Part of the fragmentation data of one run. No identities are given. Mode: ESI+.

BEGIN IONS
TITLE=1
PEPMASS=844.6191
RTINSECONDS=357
184.074 271
264.267 160
520.508 106
757.554 435
757.586 185
784.584 259
785.448 999
785.501 160
786.562 224
830.575 97
END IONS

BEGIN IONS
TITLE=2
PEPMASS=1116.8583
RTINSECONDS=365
666.483 83
667.492 114
692.499 80
725.560 999
726.559 475
726.598 80
751.549 146
751.578 148
752.592 126
804.558 172
END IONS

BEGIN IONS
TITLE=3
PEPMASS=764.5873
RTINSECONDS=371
184.073 391
339.291 22
579.533 52
623.502 999
706.539 173
END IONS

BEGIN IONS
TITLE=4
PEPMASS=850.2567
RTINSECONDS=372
223.065 32
281.051 77
341.020 77
355.069 290
371.102 225
429.090 115
445.122 125
503.112 37
815.222 106
850.248 999
END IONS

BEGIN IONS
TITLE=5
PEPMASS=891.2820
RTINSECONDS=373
614.550 906
806.556 249
806.579 332
807.543 360
832.565 422
832.601 281
833.571 999
833.620 281
873.598 432
891.294 523
END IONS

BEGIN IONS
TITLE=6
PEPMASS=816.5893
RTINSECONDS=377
184.073 177
758.570 999
782.583 20
804.551 24
816.594 734
END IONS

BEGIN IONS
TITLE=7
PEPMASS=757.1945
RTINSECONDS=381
124.998 30
184.074 999
185.069 25
185.084 49
579.521 109
END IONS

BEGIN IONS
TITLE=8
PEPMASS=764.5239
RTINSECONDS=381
579.537 294
623.506 999
764.530 973
END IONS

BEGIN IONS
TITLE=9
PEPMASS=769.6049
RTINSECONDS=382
184.073 38
579.536 136
580.540 999
721.485 22
752.553 88
758.568 169
END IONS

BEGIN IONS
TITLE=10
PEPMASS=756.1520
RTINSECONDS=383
124.998 44
184.073 999
185.080 37
754.181 21
END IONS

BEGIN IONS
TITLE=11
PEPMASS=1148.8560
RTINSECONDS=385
184.073 77
597.484 39
721.482 104
722.487 20
758.569 734
759.571 333
780.553 999
781.554 493
782.575 23
END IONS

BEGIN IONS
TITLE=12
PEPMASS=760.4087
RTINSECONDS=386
125.000 46
184.073 999
185.076 426
186.078 178
758.151 73
END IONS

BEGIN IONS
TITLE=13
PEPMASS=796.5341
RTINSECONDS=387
184.073 145
579.538 158
580.539 999
737.455 68
779.567 177
END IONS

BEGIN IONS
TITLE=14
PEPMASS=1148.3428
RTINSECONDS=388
184.075 62
597.489 66
721.471 51
758.576 780
759.547 29
759.568 33
780.556 999
781.541 24
784.584 27
1148.336 422
END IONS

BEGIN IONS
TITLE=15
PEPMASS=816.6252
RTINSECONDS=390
184.074 151
631.564 67
675.527 21
758.570 999
END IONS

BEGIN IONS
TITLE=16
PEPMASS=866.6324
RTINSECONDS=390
184.071 113
681.582 114
808.586 999
866.620 310
END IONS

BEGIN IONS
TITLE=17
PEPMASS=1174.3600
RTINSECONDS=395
184.080 64
747.483 72
758.567 361
759.566 126
780.558 459
781.546 66
784.581 999
785.591 99
806.565 965
1174.376 465
END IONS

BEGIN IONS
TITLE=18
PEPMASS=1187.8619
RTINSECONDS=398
184.072 78
623.483 57
624.502 88
784.587 467
785.593 298
806.572 956
807.572 399
807.607 80
808.572 80
1187.857 999
END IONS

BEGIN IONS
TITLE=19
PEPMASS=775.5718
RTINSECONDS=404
184.073 51
185.076 19
186.077 14
385.272 120
386.277 144
390.277 71
391.279 58
634.529 69
757.538 11
775.563 999
END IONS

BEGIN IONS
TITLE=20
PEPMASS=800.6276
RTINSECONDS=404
184.073 208
742.572 999
790.578 20
END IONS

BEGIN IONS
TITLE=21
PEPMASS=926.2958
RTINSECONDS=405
355.071 936
356.073 389
357.068 559
371.104 773
372.102 426
373.101 538
429.085 535
430.089 441
431.087 616
891.230 999
END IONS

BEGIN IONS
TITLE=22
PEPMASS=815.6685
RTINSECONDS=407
184.074 297
186.083 44
632.501 112
756.507 207
757.599 78
757.631 231
797.683 42
810.586 74
810.618 59
815.658 999
END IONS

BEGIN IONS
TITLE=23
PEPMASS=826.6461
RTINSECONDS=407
184.073 148
768.591 999
808.660 36
826.641 462
END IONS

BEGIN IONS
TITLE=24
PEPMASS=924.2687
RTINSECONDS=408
281.049 118
341.017 104
355.072 321
371.103 283
429.092 219
445.122 115
519.148 54
792.683 46
889.228 73
924.272 999
END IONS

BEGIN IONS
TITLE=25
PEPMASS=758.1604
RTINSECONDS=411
125.000 24
184.073 999
185.077 28
739.617 22
END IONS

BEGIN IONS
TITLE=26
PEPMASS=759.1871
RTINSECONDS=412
125.000 31
184.074 999
185.077 82
END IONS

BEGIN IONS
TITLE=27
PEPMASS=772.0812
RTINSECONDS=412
124.999 23
184.072 999
185.078 107
577.517 27
599.505 38
723.488 94
724.501 70
760.585 570
761.590 494
772.071 159
END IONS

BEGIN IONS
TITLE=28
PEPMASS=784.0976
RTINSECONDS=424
125.002 23
184.072 999
185.075 66
END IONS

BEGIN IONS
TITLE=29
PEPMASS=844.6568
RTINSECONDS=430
184.072 114
659.596 149
786.603 999
END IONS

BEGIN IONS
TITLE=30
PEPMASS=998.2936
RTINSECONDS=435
266.997 15
281.051 41
341.015 58
355.072 162
371.103 150
429.090 125
445.121 120
503.109 70
963.258 121
998.292 999
END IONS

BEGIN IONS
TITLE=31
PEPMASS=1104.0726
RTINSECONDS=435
184.075 70
264.263 118
534.524 999
552.553 435
774.594 115
1104.077 218
END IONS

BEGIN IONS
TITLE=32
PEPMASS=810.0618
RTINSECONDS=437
184.073 999
185.078 53
626.541 111
626.587 51
750.503 89
750.571 53
784.576 51
785.670 49
807.638 109
808.018 46
END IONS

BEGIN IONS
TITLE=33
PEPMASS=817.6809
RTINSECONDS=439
184.073 230
465.345 33
634.532 21
757.479 16
758.519 103
758.779 11
759.636 298
799.674 31
815.066 14
817.674 999
END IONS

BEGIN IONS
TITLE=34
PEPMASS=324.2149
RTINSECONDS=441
121.031 33
149.023 999
205.085 704
279.076 76
279.155 508
279.170 138
END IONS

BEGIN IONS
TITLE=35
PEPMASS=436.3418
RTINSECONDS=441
71.085 52
113.136 82
149.024 610
167.034 97
261.160 50
279.167 78
377.131 90
391.292 720
395.095 31
436.348 999
END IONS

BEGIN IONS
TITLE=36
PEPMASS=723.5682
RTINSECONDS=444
579.531 43
580.539 246
581.542 221
582.544 963
723.562 999
END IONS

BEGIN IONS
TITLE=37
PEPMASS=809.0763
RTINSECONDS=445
184.073 606
264.267 112
610.596 102
624.574 152
625.511 179
625.565 844
749.563 999
784.591 171
788.609 123
790.662 544
END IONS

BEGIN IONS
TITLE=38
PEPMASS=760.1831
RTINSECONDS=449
125.001 33
184.073 999
185.077 34
END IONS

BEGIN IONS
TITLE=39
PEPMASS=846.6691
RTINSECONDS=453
184.074 119
661.615 376
788.620 999
END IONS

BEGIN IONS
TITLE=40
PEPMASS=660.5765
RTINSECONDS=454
287.231 71
289.250 47
311.257 67
313.279 62
337.274 292
339.289 525
361.273 137
363.288 132
625.519 999
643.527 863
END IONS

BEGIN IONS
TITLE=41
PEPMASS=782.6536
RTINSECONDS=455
184.072 999
262.254 177
584.580 106
599.498 76
602.586 348
620.601 59
723.502 102
723.542 99
764.642 818
END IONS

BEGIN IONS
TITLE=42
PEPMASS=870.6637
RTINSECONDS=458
184.072 116
685.614 340
687.570 191
810.607 25
811.561 708
812.618 999
812.700 76
END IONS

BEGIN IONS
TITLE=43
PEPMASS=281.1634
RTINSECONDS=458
121.029 49
122.040 30
123.031 40
149.023 637
150.026 800
151.028 999
205.080 57
206.089 95
207.090 243
281.168 185
END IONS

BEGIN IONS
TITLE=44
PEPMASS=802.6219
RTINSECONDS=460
184.073 548
185.075 127
186.079 91
341.307 40
604.602 114
605.542 65
622.611 511
640.624 999
744.589 48
784.657 312
END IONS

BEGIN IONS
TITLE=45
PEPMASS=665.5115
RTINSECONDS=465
440.209 110
441.213 103
495.274 94
496.276 418
497.272 471
552.335 304
553.335 541
608.395 242
609.398 999
647.619 163
END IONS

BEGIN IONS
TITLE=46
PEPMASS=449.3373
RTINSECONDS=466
59.062 493
419.310 152
449.339 999
END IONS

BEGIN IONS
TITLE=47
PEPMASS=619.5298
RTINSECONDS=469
317.244 34
337.273 45
339.286 152
363.286 85
449.401 40
509.474 43
527.501 58
545.477 104
601.521 730
619.535 999
END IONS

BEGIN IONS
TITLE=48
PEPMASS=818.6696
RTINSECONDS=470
184.073 189
186.079 45
633.579 123
633.602 93
635.529 42
731.582 57
759.524 55
759.553 72
760.586 999
783.688 37
END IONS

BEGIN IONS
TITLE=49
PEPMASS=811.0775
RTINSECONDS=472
184.075 52
264.269 284
612.604 82
626.582 41
627.590 217
630.620 411
648.629 57
751.581 389
792.674 999
793.678 48
END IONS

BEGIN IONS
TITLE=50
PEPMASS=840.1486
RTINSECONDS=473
184.073 343
185.068 26
630.608 24
652.597 24
780.587 93
782.577 218
810.157 40
835.637 14
835.660 41
840.148 999
END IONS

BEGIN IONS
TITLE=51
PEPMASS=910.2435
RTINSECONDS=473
283.037 75
341.030 82
355.081 223
371.110 93
372.084 107
429.088 230
445.136 117
447.118 180
851.676 76
910.245 999
END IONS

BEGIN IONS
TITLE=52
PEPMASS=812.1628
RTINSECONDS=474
184.073 149
264.270 179
265.273 117
613.611 115
631.622 405
752.581 73
793.676 999
794.676 93
809.650 75
810.650 76
END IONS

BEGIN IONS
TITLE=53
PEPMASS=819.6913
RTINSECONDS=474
184.072 58
622.609 35
634.581 21
636.624 19
640.624 128
760.623 80
761.588 111
790.102 13
802.676 141
819.683 999
END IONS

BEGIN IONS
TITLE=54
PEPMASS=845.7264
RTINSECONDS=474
184.073 157
787.596 51
787.669 999
845.718 225
END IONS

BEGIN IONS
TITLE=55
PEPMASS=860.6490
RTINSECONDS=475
184.074 42
675.625 399
677.555 44
801.552 36
802.624 128
802.662 106
809.648 43
830.643 40
835.657 42
860.638 999
END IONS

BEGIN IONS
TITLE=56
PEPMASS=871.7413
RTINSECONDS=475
184.073 133
812.564 25
813.615 26
813.685 999
871.734 273
END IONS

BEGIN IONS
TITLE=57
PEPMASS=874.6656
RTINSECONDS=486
184.073 79
689.643 261
815.586 7
816.650 171
874.668 999
END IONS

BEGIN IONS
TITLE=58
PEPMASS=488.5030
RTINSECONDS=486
89.062 75
107.069 274
275.263 97
289.275 256
303.284 131
471.489 182
471.515 55
488.507 999
END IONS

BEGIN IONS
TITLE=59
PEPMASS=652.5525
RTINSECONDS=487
355.293 196
379.292 190
547.468 109
575.497 82
617.549 178
634.574 94
634.624 110
634.645 71
635.394 78
652.547 999
END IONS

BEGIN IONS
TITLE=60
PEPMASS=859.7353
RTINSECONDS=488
184.073 136
801.683 999
859.734 285
END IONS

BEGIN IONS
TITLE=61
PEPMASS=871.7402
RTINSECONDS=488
184.074 106
811.663 38
812.568 32
813.611 67
813.685 999
871.744 253
END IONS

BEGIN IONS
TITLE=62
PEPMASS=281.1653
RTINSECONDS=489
121.029 47
122.028 41
123.031 38
149.023 532
150.026 772
151.028 999
205.087 49
206.088 70
207.092 194
281.164 239
END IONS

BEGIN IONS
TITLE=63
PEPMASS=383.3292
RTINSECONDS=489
177.167 18
301.143 625
383.330 999
END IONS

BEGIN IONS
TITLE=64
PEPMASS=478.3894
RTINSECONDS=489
88.113 999
478.394 913
END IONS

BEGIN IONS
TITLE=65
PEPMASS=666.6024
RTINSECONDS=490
264.264 24
264.279 23
339.285 21
369.341 19
610.405 25
630.565 21
630.629 68
631.554 46
648.626 194
666.610 999
END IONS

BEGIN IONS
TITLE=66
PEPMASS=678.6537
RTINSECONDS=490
59.063 121
379.288 140
381.298 341
383.317 110
407.318 142
573.488 191
601.519 88
601.538 86
661.531 96
678.654 999
END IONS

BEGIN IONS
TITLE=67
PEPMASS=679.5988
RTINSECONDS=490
59.063 156
381.300 54
383.308 17
384.324 25
407.313 45
462.358 23
546.441 20
574.487 41
661.678 22
679.597 999
END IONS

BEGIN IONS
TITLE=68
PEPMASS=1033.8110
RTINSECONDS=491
413.268 299
611.528 21
642.580 35
643.531 999
1033.818 506
END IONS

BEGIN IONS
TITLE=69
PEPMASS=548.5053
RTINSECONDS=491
107.049 127
149.059 325
163.111 51
167.070 159
419.352 857
475.415 999
531.476 170
548.499 961
END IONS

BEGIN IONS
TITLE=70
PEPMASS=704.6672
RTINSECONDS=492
59.061 67
184.073 241
185.078 72
262.251 45
335.224 32
336.237 48
369.348 98
370.355 132
407.307 63
704.668 999
END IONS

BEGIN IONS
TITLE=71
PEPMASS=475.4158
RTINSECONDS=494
59.063 54
107.049 109
107.057 73
149.055 999
419.356 479
END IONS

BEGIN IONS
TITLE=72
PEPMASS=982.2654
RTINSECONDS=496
281.048 21
341.015 22
355.070 103
371.101 117
429.094 56
445.123 90
503.092 12
503.114 14
979.108 13
982.257 999
END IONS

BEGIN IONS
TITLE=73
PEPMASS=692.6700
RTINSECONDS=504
59.062 76
301.144 80
302.143 71
413.266 212
414.269 280
577.514 26
616.604 24
657.552 24
675.590 27
692.670 999
END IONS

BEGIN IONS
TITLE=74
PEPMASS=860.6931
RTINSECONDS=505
184.072 39
387.285 17
675.627 164
801.583 18
802.681 235
815.711 18
825.681 23
825.708 37
843.711 17
860.683 999
END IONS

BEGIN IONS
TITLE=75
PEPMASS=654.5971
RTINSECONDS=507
355.286 685
381.303 797
383.316 493
409.332 213
549.490 777
577.510 241
619.563 155
636.630 999
637.296 132
637.312 133
END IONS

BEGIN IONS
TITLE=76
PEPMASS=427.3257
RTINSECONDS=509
95.095 8
105.030 26
162.945 11
222.022 19
264.275 41
324.324 60
341.129 62
383.169 16
418.327 94
427.330 999
END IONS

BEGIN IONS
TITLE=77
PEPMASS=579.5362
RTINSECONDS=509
301.142 887
579.535 999
END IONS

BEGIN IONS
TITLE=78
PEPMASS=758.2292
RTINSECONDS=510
184.072 42
207.033 9
221.083 20
281.051 112
341.015 56
355.070 41
415.036 42
429.090 63
503.110 96
758.226 999
END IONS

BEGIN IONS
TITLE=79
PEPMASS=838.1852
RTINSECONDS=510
654.617 718
655.619 69
778.611 999
779.615 190
838.186 96
END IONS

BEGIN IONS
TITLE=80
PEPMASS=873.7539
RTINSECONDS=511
184.073 108
653.662 26
688.630 38
814.585 31
815.700 999
873.764 578
END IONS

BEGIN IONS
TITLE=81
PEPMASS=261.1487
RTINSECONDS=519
71.958 192
88.112 319
98.977 999
99.978 227
159.039 429
261.148 550
END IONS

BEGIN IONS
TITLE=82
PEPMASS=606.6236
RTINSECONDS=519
266.283 151
266.313 13
279.116 11
280.120 16
284.293 21
336.183 23
340.357 44
588.605 296
604.694 10
606.618 999
END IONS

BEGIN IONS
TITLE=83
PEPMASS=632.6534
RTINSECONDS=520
262.253 65
263.263 42
264.263 138
266.284 643
268.302 140
281.271 64
282.275 48
284.298 135
366.360 59
614.622 999
END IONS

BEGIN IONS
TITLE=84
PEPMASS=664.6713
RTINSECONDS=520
279.291 101
439.209 101
440.211 182
495.262 167
496.271 648
552.331 657
608.396 999
629.558 109
646.642 445
664.664 668
END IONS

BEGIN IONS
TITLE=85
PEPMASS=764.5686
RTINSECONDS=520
59.064 154
101.113 53
102.126 366
184.071 228
185.073 86
579.529 999
663.439 55
663.455 82
705.479 309
705.503 56
END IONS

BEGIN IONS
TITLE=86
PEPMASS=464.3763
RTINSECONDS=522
74.097 388
88.114 40
343.015 39
425.321 43
431.084 87
434.329 110
447.112 223
464.371 999
END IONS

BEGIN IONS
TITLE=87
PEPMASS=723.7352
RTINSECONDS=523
88.112 171
369.350 195
370.355 271
495.263 35
551.332 51
607.404 79
618.619 111
636.632 44
663.455 246
723.734 999
END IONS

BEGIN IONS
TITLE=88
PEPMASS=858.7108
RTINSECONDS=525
545.452 38
547.481 41
561.463 42
573.524 39
696.676 38
793.563 37
799.516 42
823.677 210
841.700 53
858.712 999
END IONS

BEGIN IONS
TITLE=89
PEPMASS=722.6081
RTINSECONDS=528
59.062 140
301.218 53
369.352 999
603.526 73
687.570 52
705.446 79
705.502 433
705.578 78
720.218 71
722.615 704
END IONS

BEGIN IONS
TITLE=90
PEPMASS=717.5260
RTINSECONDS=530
184.073 69
405.324 14
717.521 999
END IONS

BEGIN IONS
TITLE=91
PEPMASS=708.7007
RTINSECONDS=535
59.062 122
409.331 162
411.348 161
435.347 95
463.380 53
491.408 55
575.502 116
603.535 61
632.634 48
708.694 999
END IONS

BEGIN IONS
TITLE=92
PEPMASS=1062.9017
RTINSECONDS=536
413.268 102
672.628 999
1062.907 634
END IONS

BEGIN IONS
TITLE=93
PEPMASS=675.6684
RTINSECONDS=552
360.353 241
640.630 999
658.640 33
675.667 127
END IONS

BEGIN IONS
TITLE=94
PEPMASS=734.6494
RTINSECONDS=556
184.073 375
367.340 112
369.350 999
461.362 188
495.429 115
495.458 129
549.487 133
551.500 741
671.566 81
699.634 137
END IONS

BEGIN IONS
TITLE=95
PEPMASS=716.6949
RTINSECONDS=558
59.062 147
600.518 8
714.368 7
716.691 999
END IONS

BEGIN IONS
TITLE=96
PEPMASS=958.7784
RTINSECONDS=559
88.112 21
301.141 238
605.549 26
663.453 66
680.623 999
END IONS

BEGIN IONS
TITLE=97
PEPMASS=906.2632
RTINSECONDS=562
221.084 26
281.051 31
295.104 11
341.019 35
355.070 102
415.038 9
429.090 148
503.109 14
889.237 13
906.263 999
END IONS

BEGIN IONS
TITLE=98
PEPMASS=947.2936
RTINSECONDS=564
59.062 22
343.212 9
663.484 12
664.505 12
689.507 8
835.653 9
883.766 27
929.733 11
943.719 20
947.290 999
END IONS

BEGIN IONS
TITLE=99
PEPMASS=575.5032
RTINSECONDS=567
149.022 232
150.029 47
205.085 129
206.088 73
263.233 35
279.161 244
279.195 19
280.160 304
296.181 44
575.511 999
END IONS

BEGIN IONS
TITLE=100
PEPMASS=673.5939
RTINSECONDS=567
147.115 23
161.132 50
175.147 18
217.191 19
259.238 57
305.250 49
367.344 135
369.352 596
655.651 23
673.595 999
END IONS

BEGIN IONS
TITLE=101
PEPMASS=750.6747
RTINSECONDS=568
88.113 174
451.378 28
453.392 67
477.394 39
479.409 13
491.413 22
561.482 20
563.510 10
575.505 34
750.672 999
END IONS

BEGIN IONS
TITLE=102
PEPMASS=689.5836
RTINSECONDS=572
184.068 26
184.084 13
321.225 18
369.349 117
370.354 84
393.295 32
504.315 22
654.622 19
671.635 19
689.576 999
END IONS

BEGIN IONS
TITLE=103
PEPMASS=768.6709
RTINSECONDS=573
184.073 999
468.402 362
523.459 261
550.471 267
551.491 297
578.498 274
579.522 290
627.537 469
751.609 278
751.650 858
END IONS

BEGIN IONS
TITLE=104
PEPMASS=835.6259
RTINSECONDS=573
88.113 189
184.072 108
548.466 97
575.500 400
576.503 999
603.537 206
604.532 541
652.594 221
775.438 88
776.594 437
END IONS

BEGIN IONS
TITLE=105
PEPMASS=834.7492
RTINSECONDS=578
88.114 174
184.072 154
521.460 84
523.468 999
549.490 297
575.504 592
577.522 576
603.534 317
775.558 62
817.692 228
END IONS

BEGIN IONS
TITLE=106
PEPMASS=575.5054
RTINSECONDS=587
67.060 7
123.120 11
149.023 121
150.026 24
205.088 67
206.092 26
279.160 127
280.165 135
296.191 12
575.501 999
END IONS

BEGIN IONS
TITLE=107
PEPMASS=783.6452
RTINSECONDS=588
59.062 24
184.073 161
185.078 27
467.423 13
479.413 15
495.443 15
600.498 15
724.489 19
781.089 16
783.644 999
END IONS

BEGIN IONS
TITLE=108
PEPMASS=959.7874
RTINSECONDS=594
59.063 28
823.674 9
872.687 7
872.710 13
874.701 96
899.694 185
900.676 21
901.727 104
942.808 9
959.800 999
END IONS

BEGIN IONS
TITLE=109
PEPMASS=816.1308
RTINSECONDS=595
125.000 53
184.073 999
185.069 72
521.471 79
543.417 60
545.454 114
575.509 69
577.508 286
601.534 63
799.661 73
END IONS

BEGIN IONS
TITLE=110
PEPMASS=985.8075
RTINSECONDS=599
59.063 22
900.717 164
903.710 18
925.659 48
925.726 76
926.681 21
927.701 15
927.734 42
982.554 15
985.801 999
END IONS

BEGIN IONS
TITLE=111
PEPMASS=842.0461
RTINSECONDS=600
184.077 999
236.234 343
265.274 218
521.454 306
545.435 547
549.467 314
559.544 396
569.455 399
597.483 245
824.783 384
END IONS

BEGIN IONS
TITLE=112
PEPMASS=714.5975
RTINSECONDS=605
203.188 43
217.194 28
243.208 46
285.263 32
367.344 43
369.356 999
385.360 63
467.418 32
551.526 53
714.604 480
END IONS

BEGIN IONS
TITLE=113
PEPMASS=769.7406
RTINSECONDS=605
467.408 96
468.413 148
495.441 602
496.444 999
523.471 271
524.476 569
551.503 208
552.508 536
579.538 24
580.538 85
END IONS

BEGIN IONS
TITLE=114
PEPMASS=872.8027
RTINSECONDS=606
573.488 410
574.493 376
575.501 999
576.508 563
577.512 626
597.487 119
598.493 410
599.499 737
601.517 355
855.739 870
END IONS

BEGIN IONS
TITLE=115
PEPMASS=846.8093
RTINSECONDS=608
263.238 62
547.472 871
549.487 833
573.487 699
575.503 999
601.519 689
603.535 121
811.720 55
829.730 320
844.050 54
END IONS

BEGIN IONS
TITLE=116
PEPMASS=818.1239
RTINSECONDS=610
184.073 999
185.076 270
186.077 203
520.547 905
521.452 113
760.591 273
800.780 281
END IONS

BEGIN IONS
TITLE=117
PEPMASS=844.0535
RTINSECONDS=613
184.079 737
547.467 794
601.503 999
END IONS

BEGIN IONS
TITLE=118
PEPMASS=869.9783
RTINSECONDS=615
264.271 375
265.266 421
573.485 710
575.508 395
587.598 759
588.597 999
599.499 726
600.522 727
782.554 691
851.834 385
END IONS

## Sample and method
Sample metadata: run type: pooled QC
Project: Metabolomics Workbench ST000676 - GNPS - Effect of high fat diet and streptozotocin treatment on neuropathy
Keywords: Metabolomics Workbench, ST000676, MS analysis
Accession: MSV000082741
